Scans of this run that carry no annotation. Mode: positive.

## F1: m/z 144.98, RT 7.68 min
121.96 <100> 122.96 <3> 123.96 <11> 131.96 <24> 133.96 <4> 144.98 <22>

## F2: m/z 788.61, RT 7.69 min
86.09 <2> 125.00 <6> 184.07 <100> 185.08 <5> 785.65 <6> 786.60 <2> 786.66 <4> 788.62 <20>

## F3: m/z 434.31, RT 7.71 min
81.07 <4> 86.10 <4> 96.08 <3> 125.00 <4> 178.92 <4> 180.91 <3> 184.07 <21> 196.93 <4>
214.94 <5> 237.99 <13> 255.96 <3> 256.00 <26> 264.27 <21> 265.27 <3> 274.01 <4> 424.30 <15>
424.80 <5> 425.30 <49> 425.54 <3> 425.80 <39> 426.29 <4> 434.30 <100>

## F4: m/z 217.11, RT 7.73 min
120.05 <5> 131.09 <4> 131.50 <4> 133.91 <3> 133.93 <20> 135.93 <3> 151.94 <15> 152.94 <3>
153.93 <3> 174.95 <6> 176.95 <5> 192.97 <3> 194.97 <3> 195.97 <3> 200.19 <3> 213.06 <2>
217.03 <4> 217.10 <100> 217.18 <3> 217.23 <3> 217.32 <4> 217.47 <2>

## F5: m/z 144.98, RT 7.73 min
103.96 <4> 121.97 <100> 122.97 <3> 123.96 <3> 131.96 <34> 144.98 <38>

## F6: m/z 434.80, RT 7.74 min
86.10 <5> 108.09 <4> 170.92 <4> 172.99 <4> 184.07 <26> 211.98 <6> 237.99 <13> 240.00 <4>
256.00 <30> 257.00 <6> 264.27 <22> 274.01 <9> 275.01 <4> 414.28 <7> 424.30 <23> 424.80 <12>
425.25 <4> 425.30 <85> 425.80 <59> 426.30 <19> 427.31 <4> 434.81 <100>

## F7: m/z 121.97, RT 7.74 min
90.95 <26> 97.93 <4> 97.95 <5> 99.95 <55> 108.96 <4> 111.98 <6> 113.96 <100> 115.94 <23>
117.96 <13> 121.96 <45>

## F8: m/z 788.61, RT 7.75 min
125.00 <3> 184.07 <100> 185.08 <4> 785.65 <7> 786.64 <6> 788.62 <23>

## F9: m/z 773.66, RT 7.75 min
86.10 <6> 117.00 <4> 125.01 <5> 183.04 <4> 184.07 <100> 199.02 <7> 243.00 <4> 301.84 <4>
339.29 <5> 397.78 <4> 417.25 <4> 425.29 <4> 510.40 <5> 559.30 <4> 611.62 <4> 633.57 <19>
634.57 <6> 679.79 <6> 744.25 <4> 771.42 <4> 771.57 <4> 773.65 <25>

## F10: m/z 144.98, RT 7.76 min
98.97 <2> 121.96 <100> 123.96 <3> 131.96 <35> 144.98 <28>

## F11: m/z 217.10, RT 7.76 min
113.96 <3> 133.87 <4> 133.93 <15> 134.01 <3> 134.93 <3> 135.93 <3> 148.98 <3> 151.94 <8>
174.95 <11> 176.08 <2> 176.95 <4> 193.96 <3> 193.98 <4> 201.11 <3> 202.09 <4> 217.10 <100>
217.15 <6>

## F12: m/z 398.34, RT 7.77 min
115.96 <100> 133.97 <53> 184.07 <32> 226.92 <14> 229.93 <18> 247.93 <25> 264.27 <19> 316.98 <14>
326.98 <15> 331.95 <11> 333.95 <14> 346.99 <19> 356.99 <39> 357.99 <12> 367.00 <85> 367.99 <21>
373.96 <16> 377.00 <61> 378.01 <44> 378.50 <14> 388.50 <11> 393.97 <11>

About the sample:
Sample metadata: blank injection
